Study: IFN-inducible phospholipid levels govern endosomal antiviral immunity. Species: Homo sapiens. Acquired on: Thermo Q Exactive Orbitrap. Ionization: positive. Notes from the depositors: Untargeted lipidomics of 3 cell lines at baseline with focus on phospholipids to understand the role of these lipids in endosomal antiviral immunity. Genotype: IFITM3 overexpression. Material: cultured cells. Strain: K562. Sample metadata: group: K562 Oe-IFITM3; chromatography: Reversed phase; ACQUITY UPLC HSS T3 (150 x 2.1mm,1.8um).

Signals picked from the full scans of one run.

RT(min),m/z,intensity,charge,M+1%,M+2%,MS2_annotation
0.12,170.154,3.3e5,-,-,-,
0.43,170.154,3.3e5,-,-,-,
0.82,608.089,2.2e5,1,19,5,
0.82,405.009,1.3e5,1,10,-,
0.85,139.988,1.6e5,-,-,-,
0.88,664.116,3.9e5,1,24,-,
0.89,345.087,4.8e7,1,22,3,
0.89,333.086,1.2e6,1,12,4,
0.89,613.159,6.2e5,1,25,12,
0.89,131.730,3.9e5,-,-,-,
0.89,212.043,2.7e5,1,4,-,
0.89,306.075,1.9e5,-,-,-,
0.89,430.861,1.9e5,-,-,-,
0.89,225.209,1.7e5,-,-,-,
0.89,428.036,1.6e5,1,13,-,
0.89,438.842,1.6e5,-,-,-,
0.89,392.881,1.4e5,-,-,-,
0.89,237.955,1.2e5,-,-,-,
0.89,336.894,1.0e5,-,-,-,
0.89,354.096,1.0e5,-,-,-,
0.91,148.060,4.6e6,1,6,1,glutamic acid; C5H9NO4 [M+H]+
0.91,361.081,4.7e5,1,20,-,
0.91,416.860,1.4e5,-,-,-,
0.91,335.932,1.4e5,-,-,-,
0.91,373.911,1.3e5,-,-,-,
0.91,414.884,1.1e5,-,-,-,
0.92,159.042,8.8e5,-,-,-,
0.92,134.045,5.9e5,1,5,-,
0.92,196.961,2.4e5,-,-,-,
0.92,348.070,2.0e5,1,15,-,
0.92,140.011,1.6e5,-,-,-,
0.92,209.102,1.3e5,-,-,-,
0.94,239.106,3.9e7,1,8,4,
0.94,220.118,5.3e6,-,-,-,pantothenic acid; C9H17NO5 [M+H]+
0.94,713.066,2.5e6,-,-,-,
0.94,130.050,2.1e6,-,-,-,
0.94,711.069,2.1e6,-,-,-,
0.94,715.063,2.0e6,-,-,-,
0.94,338.050,1.9e6,-,-,-,
0.94,340.047,1.5e6,-,-,-,
0.94,139.050,1.3e6,-,-,-,
0.94,717.060,1.1e6,-,-,-,
0.94,336.053,1.0e6,-,-,-,
0.94,709.072,1.0e6,-,-,-,
0.94,342.044,7.0e5,-,-,-,
0.94,170.154,5.7e5,-,-,-,
0.94,307.083,1.6e5,2,27,-,
0.94,277.062,1.5e5,-,-,-,
0.94,144.065,1.4e5,-,-,-,
0.94,339.048,1.3e5,-,-,-,
0.94,258.110,4.6e6,-,-,-,C8H21NO6P+
0.94,184.073,4.2e6,-,-,-,Phosphocholine; C5H15NO4P [M]+
0.94,297.159,7.6e5,-,-,-,
0.96,262.907,4.2e6,-,-,-,
0.96,261.088,1.7e6,1,8,-,C8H18N2O4S [M+Na]+
0.97,164.930,2.7e7,-,-,-,
0.97,142.948,9.1e6,-,-,-,
0.99,220.909,6.9e6,-,-,-,
0.99,444.871,4.6e6,-,-,-,
0.99,222.906,4.4e6,-,-,-,
0.99,302.829,2.3e6,-,-,-,
0.99,283.070,2.1e6,-,-,-,
0.99,304.826,1.4e6,-,-,-,
0.99,246.867,1.0e6,-,-,-,
0.99,244.954,4.4e7,1,4,34,
0.99,466.918,9.4e6,-,-,-,
0.99,384.915,6.9e6,1,7,62,
0.99,548.921,6.8e6,-,-,-,
0.99,468.915,6.2e6,-,-,-,
0.99,326.957,6.0e6,-,-,-,
0.99,630.924,5.6e6,-,-,-,
0.99,442.874,4.8e6,-,-,-,
0.99,550.919,4.2e6,-,-,-,
0.99,524.877,3.2e6,-,-,-,
0.99,526.874,3.2e6,-,-,-,
0.99,632.923,3.1e6,1,14,-,
0.99,302.912,2.9e6,-,-,-,
0.99,326.873,2.8e6,-,-,-,
0.99,186.912,2.1e6,-,-,-,
0.99,328.954,2.0e6,-,-,-,
0.99,304.909,1.9e6,-,-,-,
0.99,162.951,1.8e6,-,-,-,
0.99,468.898,1.3e6,-,-,-,
0.99,230.938,1.2e6,-,-,-,
0.99,394.944,1.0e6,-,-,-,
0.99,328.870,9.4e5,-,-,-,
0.99,550.900,8.9e5,-,-,-,
0.99,304.892,8.1e5,-,-,-,
0.99,482.892,6.9e5,-,-,-,
0.99,204.922,4.2e5,-,-,-,
0.99,299.044,4.1e5,-,-,-,
1.01,490.963,2.4e7,1,11,31,
1.01,408.960,2.0e7,1,9,31,
1.01,712.927,3.7e6,1,22,64,
1.01,794.930,3.4e6,1,32,62,
1.01,260.928,2.7e6,-,-,-,
1.01,876.933,2.3e6,1,27,74,
1.01,640.953,1.7e6,-,-,-,
1.01,958.935,1.6e6,-,-,-,
1.01,476.947,1.6e6,-,-,-,
1.01,558.950,1.4e6,-,-,-,
1.01,960.934,1.1e6,-,-,-,
1.01,262.925,1.0e6,-,-,-,
1.01,1040.938,1.0e6,-,-,-,
1.01,613.966,9.4e5,-,-,-,
1.01,543.945,8.8e5,-,-,-,
1.01,642.949,8.7e5,-,-,-,
1.01,269.017,8.0e5,-,-,-,
1.01,1042.938,6.4e5,-,-,-,
1.01,478.944,5.4e5,-,-,-,
1.01,342.931,4.9e5,-,-,-,
1.01,810.903,4.7e5,-,-,-,
1.01,186.985,4.1e5,-,-,-,
1.01,502.943,4.1e5,-,-,-,
1.01,656.884,3.3e5,-,-,-,
1.01,396.941,3.2e5,-,-,-,
1.01,574.881,3.0e5,-,-,-,
1.01,232.116,3.0e5,-,-,-,
1.02,572.966,1.7e7,1,14,29,
1.02,654.969,1.5e7,1,22,30,
1.02,736.971,1.3e7,1,20,25,
1.02,818.974,1.0e7,1,22,32,
1.02,900.977,6.4e6,1,28,32,
1.02,982.980,4.0e6,1,27,32,
1.02,506.937,2.3e6,-,-,-,
1.02,1064.984,2.0e6,1,49,36,
1.02,424.934,1.8e6,-,-,-,
1.02,588.940,1.7e6,-,-,-,
1.02,670.943,1.6e6,-,-,-,
1.02,804.959,1.3e6,-,-,-,
1.02,625.989,1.3e6,-,-,-,
1.02,722.956,1.3e6,-,-,-,
1.02,724.952,1.3e6,-,-,-,
1.02,789.995,1.1e6,2,55,-,
1.02,1146.988,1.1e6,1,33,-,
1.02,584.947,1.0e6,-,-,-,
1.02,886.961,9.3e5,1,52,-,
1.02,806.955,9.0e5,-,-,-,
1.02,695.967,8.2e5,1,71,-,
1.02,968.964,8.0e5,-,-,-,
1.02,625.949,7.8e5,-,-,-,
1.02,508.934,7.6e5,-,-,-,
1.02,590.939,6.9e5,-,-,-,
1.02,666.949,6.8e5,-,-,-,
1.02,954.001,6.7e5,1,44,-,
1.02,426.931,6.4e5,-,-,-,
1.02,708.493,6.0e5,2,104,-,
1.02,852.968,5.1e5,-,-,-,
1.02,836.947,5.1e5,-,-,-,
1.02,782.986,5.0e5,-,-,-,
1.02,560.947,4.6e5,-,-,-,
1.02,970.962,4.5e5,-,-,-,
1.02,830.956,4.1e5,-,-,-,
1.02,918.947,3.8e5,-,-,-,
1.02,789.953,3.8e5,-,-,-,
1.02,1069.998,2.4e5,-,-,-,
1.04,761.016,3.5e7,1,20,5,
1.04,254.982,1.1e7,1,6,-,
1.04,146.019,4.1e6,-,-,-,
1.04,884.020,1.6e6,-,-,-,
1.04,172.980,1.5e6,-,-,-,
1.04,707.992,1.5e6,1,42,-,
1.04,834.948,1.3e6,-,-,-,
1.04,752.946,1.3e6,-,-,-,
1.04,871.998,1.0e6,-,-,-,
1.04,916.951,7.1e5,-,-,-,
1.04,998.955,6.8e5,-,-,-,
1.04,741.985,6.5e5,-,-,-,
1.04,823.988,6.3e5,-,-,-,
1.04,761.517,6.3e5,-,-,-,
1.04,715.979,6.1e5,-,-,-,
1.04,838.984,5.7e5,-,-,-,
1.04,672.943,5.6e5,-,-,-,
1.04,1228.992,5.5e5,-,-,-,
1.04,756.980,5.5e5,2,48,-,
1.04,1036.006,5.4e5,-,-,-,
1.04,679.516,5.2e5,-,-,-,
1.04,905.990,5.1e5,-,-,-,
1.04,754.945,4.9e5,-,-,-,
1.04,961.988,4.8e5,-,-,-,
1.04,864.988,4.8e5,-,-,-,
1.04,597.470,4.8e5,-,-,-,
1.04,700.983,4.8e5,-,-,-,
1.04,674.977,4.3e5,-,-,-,
1.04,946.993,4.2e5,-,-,-,
1.04,674.938,4.1e5,-,-,-,
1.04,872.499,3.9e5,-,-,-,
1.04,659.984,3.9e5,-,-,-,
1.04,633.976,3.4e5,-,-,-,
1.04,1048.528,3.3e5,-,-,-,
1.04,732.984,3.2e5,-,-,-,
1.04,883.978,3.1e5,-,-,-,
1.04,720.475,2.7e5,-,-,-,
1.04,268.998,2.7e8,1,7,1,
1.04,433.004,1.4e8,1,11,2,
1.04,515.007,1.2e8,1,14,3,
1.04,186.995,8.2e7,1,4,1,
1.04,597.010,7.2e7,1,15,4,
1.04,351.001,6.5e7,1,9,2,
1.04,679.013,5.2e7,1,18,5,
1.04,843.019,2.6e7,1,23,6,
1.04,448.978,1.7e7,1,11,7,
1.04,925.022,1.5e7,1,25,7,
1.04,530.981,1.4e7,1,15,8,
1.04,1007.025,1.0e7,1,29,8,
1.04,500.992,9.6e6,1,13,3,
1.04,612.984,8.4e6,1,15,8,
1.04,418.988,8.2e6,1,11,-,
1.04,582.995,6.4e6,1,16,3,
1.04,694.987,5.9e6,1,19,9,
1.04,664.997,5.8e6,1,18,27,
1.04,747.000,4.7e6,1,22,31,
1.04,776.990,4.5e6,1,20,10,
1.04,829.003,4.2e6,1,21,31,
1.04,1089.028,4.1e6,1,33,7,
1.04,858.992,3.5e6,1,19,9,
1.04,911.006,2.5e6,1,27,33,
1.04,336.985,2.4e6,-,-,-,
1.04,1171.031,2.3e6,1,29,-,
1.04,940.995,2.1e6,-,-,-,
1.04,720.014,2.1e6,-,-,-,
1.04,802.017,2.0e6,-,-,-,
1.04,993.009,2.0e6,1,25,32,
1.04,555.967,2.0e6,-,-,-,
1.04,637.970,1.4e6,-,-,-,
1.04,1022.999,1.4e6,1,28,-,
1.04,1253.035,1.3e6,1,35,-,
1.04,638.011,1.1e6,-,-,-,
1.04,231.610,9.5e5,-,-,-,
1.04,892.006,9.0e5,-,-,-,
1.04,966.023,8.3e5,-,-,-,
1.04,769.003,8.3e5,2,48,-,
1.04,802.519,8.1e5,-,-,-,
1.04,728.000,8.0e5,-,-,-,
1.04,754.008,7.8e5,-,-,-,
1.04,851.005,7.7e5,-,-,-,
1.04,720.516,7.6e5,-,-,-,
1.04,810.004,7.5e5,2,61,-,
1.04,1105.003,7.4e5,-,-,-,
1.04,877.010,7.4e5,2,59,-,
1.04,719.973,7.4e5,-,-,-,
1.04,628.958,7.3e5,-,-,-,
1.04,843.520,7.0e5,-,-,-,
1.04,795.007,6.9e5,-,-,-,
1.04,959.015,6.8e5,-,-,-,
1.04,884.521,6.6e5,-,-,-,
1.04,604.956,6.3e5,-,-,-,
1.04,556.469,6.2e5,-,-,-,
1.04,1335.040,5.9e5,-,-,-,
1.04,1077.009,5.8e5,-,-,-,
1.04,473.964,5.8e5,-,-,-,
1.04,797.981,5.6e5,-,-,-,
1.04,127.693,5.4e5,-,-,-,
1.04,515.467,5.3e5,-,-,-,
1.04,687.001,5.2e5,-,-,-,
1.04,1000.017,5.2e5,-,-,-,
1.04,672.005,5.2e5,-,-,-,
1.04,879.984,5.0e5,-,-,-,
1.04,352.960,4.5e5,-,-,-,
1.04,1015.014,4.3e5,-,-,-,
1.04,925.524,4.3e5,-,-,-,
1.04,966.525,4.2e5,-,-,-,
1.04,926.981,4.0e5,-,-,-,
1.04,866.980,4.0e5,-,-,-,
1.04,1080.957,3.9e5,-,-,-,
1.04,1187.008,3.8e5,-,-,-,
1.04,1239.021,3.7e5,-,-,-,
1.04,768.961,3.7e5,-,-,-,
1.04,851.507,3.6e5,-,-,-,
1.04,486.976,3.6e5,-,-,-,
1.04,568.980,3.2e5,-,-,-,
1.04,728.503,3.0e5,-,-,-,
1.04,942.996,2.9e5,-,-,-,
1.04,592.934,2.5e5,-,-,-,
1.04,978.993,2.4e5,-,-,-,
1.06,284.972,2.5e7,1,7,7,
1.06,366.975,9.5e6,1,9,8,
1.06,202.969,5.6e6,1,4,8,
1.06,492.942,2.8e6,1,9,-,
1.06,760.936,1.9e6,1,14,-,
1.06,546.955,1.4e6,-,-,-,
1.06,464.952,1.3e6,-,-,-,
1.06,516.966,1.3e6,-,-,-,
1.06,300.946,1.2e6,-,-,-,
1.06,1075.013,1.0e6,-,-,-,
1.06,270.956,9.0e5,-,-,-,
1.06,598.968,8.5e5,-,-,-,
1.06,382.949,8.5e5,-,-,-,
1.06,680.972,7.7e5,-,-,-,
1.06,836.009,7.4e5,2,64,-,
1.06,228.022,7.3e5,-,-,-,
1.06,918.014,6.4e5,-,-,-,
1.06,713.007,6.1e5,-,-,-,
1.06,762.973,6.0e5,-,-,-,
1.06,1157.017,6.0e5,-,-,-,
1.06,1048.029,5.9e5,-,-,-,
1.06,710.961,5.8e5,-,-,-,
1.06,844.977,5.7e5,-,-,-,
1.06,645.956,5.5e5,-,-,-,
1.06,508.916,5.1e5,-,-,-,
1.06,548.957,5.1e5,-,-,-,
1.06,686.957,4.9e5,-,-,-,
1.06,801.976,4.8e5,-,-,-,
1.06,792.964,4.8e5,-,-,-,
1.06,563.954,4.8e5,-,-,-,
1.06,727.961,4.6e5,-,-,-,
1.06,974.011,4.5e5,-,-,-,
1.06,218.943,4.4e5,-,-,-,
1.06,589.962,4.2e5,-,-,-,
1.06,630.961,4.1e5,-,-,-,
1.06,638.471,3.8e5,-,-,-,
1.06,874.966,3.6e5,-,-,-,
1.06,712.962,2.9e5,-,-,-,
1.06,956.970,2.5e5,-,-,-,
1.07,574.944,2.1e6,-,-,-,
1.07,432.921,2.0e6,-,-,-,
1.07,434.962,1.1e6,-,-,-,
1.07,410.939,1.0e6,-,-,-,
1.07,656.946,5.9e5,-,-,-,
1.07,784.977,4.7e5,-,-,-,
1.07,522.953,4.4e5,-,-,-,
1.07,136.940,4.2e5,-,-,-,
1.07,650.981,4.1e5,-,-,-,
1.07,590.917,3.7e5,-,-,-,
1.07,269.119,3.4e5,-,-,-,
1.07,948.983,2.5e5,-,-,-,
1.09,328.936,2.4e6,1,6,-,
1.09,552.879,2.6e5,-,-,-,
1.09,507.958,2.4e5,-,-,-,
1.09,448.895,2.3e5,-,-,-,
1.09,268.915,4.7e6,-,-,-,
1.09,620.971,6.8e5,1,17,-,
1.09,344.910,3.9e5,-,-,-,
1.09,671.966,2.4e5,-,-,-,
1.09,310.040,1.7e5,-,-,-,
1.09,313.024,1.4e5,-,-,-,
1.09,641.036,1.3e5,-,-,-,
1.09,716.885,1.2e5,-,-,-,
1.11,246.933,2.6e6,-,-,-,
1.11,292.959,2.2e6,1,5,-,
1.11,180.904,1.1e6,-,-,-,
1.11,374.962,1.1e6,1,8,-,
1.11,456.965,1.1e6,1,11,-,
1.11,538.968,9.8e5,1,14,-,
1.11,366.892,7.8e5,-,-,-,
1.11,702.974,5.1e5,-,-,-,
1.11,470.877,3.2e5,-,-,-,
1.11,344.984,2.6e5,-,-,-,
1.11,336.902,2.5e5,-,-,-,
1.11,183.975,2.4e5,-,-,-,
1.11,634.882,1.8e5,-,-,-,
1.11,472.997,1.7e5,-,-,-,
1.11,524.953,1.6e5,-,-,-,
1.11,472.939,1.6e5,-,-,-,
1.11,202.886,1.4e5,-,-,-,
1.11,688.958,1.4e5,-,-,-,
1.11,606.956,1.4e5,-,-,-,
1.11,254.899,1.2e5,-,-,-,
1.11,363.954,1.2e5,-,-,-,
1.11,306.954,1.2e5,-,-,-,
1.12,128.954,1.1e6,-,-,-,
1.12,306.871,4.0e5,-,-,-,
1.12,531.002,3.9e5,-,-,-,
1.12,388.873,3.8e5,-,-,-,
1.12,390.994,2.9e5,-,-,-,
1.12,308.933,2.9e5,-,-,-,
1.12,308.991,1.9e5,-,-,-,
1.12,613.005,1.8e5,-,-,-,
1.12,390.936,1.5e5,-,-,-,
1.12,442.950,1.2e5,-,-,-,
1.12,300.863,1.1e5,-,-,-,
1.12,281.952,1.1e5,-,-,-,
1.12,516.987,1.1e5,-,-,-,
1.14,226.988,1.7e6,1,5,-,
1.14,262.907,6.5e5,-,-,-,
1.14,284.993,4.0e5,-,-,-,
1.14,448.999,2.9e5,-,-,-,
1.14,331.014,2.7e5,-,-,-,
1.14,242.962,2.5e5,-,-,-,
1.14,144.927,2.3e5,-,-,-,
1.14,144.985,2.0e5,-,-,-,
1.14,262.982,2.0e5,-,-,-,
1.14,156.042,1.7e5,-,-,-,
1.14,206.055,1.5e5,-,-,-,
1.14,366.995,1.2e5,-,-,-,
1.14,495.020,1.2e5,-,-,-,
1.14,158.922,1.2e5,-,-,-,
1.14,249.011,1.2e5,-,-,-,
1.14,413.017,1.1e5,-,-,-,
1.14,250.949,1.1e5,-,-,-,
1.14,404.848,1.0e5,-,-,-,
1.14,695.010,1.0e5,-,-,-,
1.14,167.008,1.7e5,-,-,-,
1.14,173.078,1.4e5,-,-,-,
1.14,308.907,1.2e5,-,-,-,
1.14,140.068,1.1e5,-,-,-,
1.17,217.105,5.8e5,1,8,-,
1.17,184.074,2.3e5,-,-,-,Phosphocholine; C5H15NO4P [M]+
1.17,140.105,6.4e5,1,7,-,
1.17,261.131,5.3e5,1,11,-,
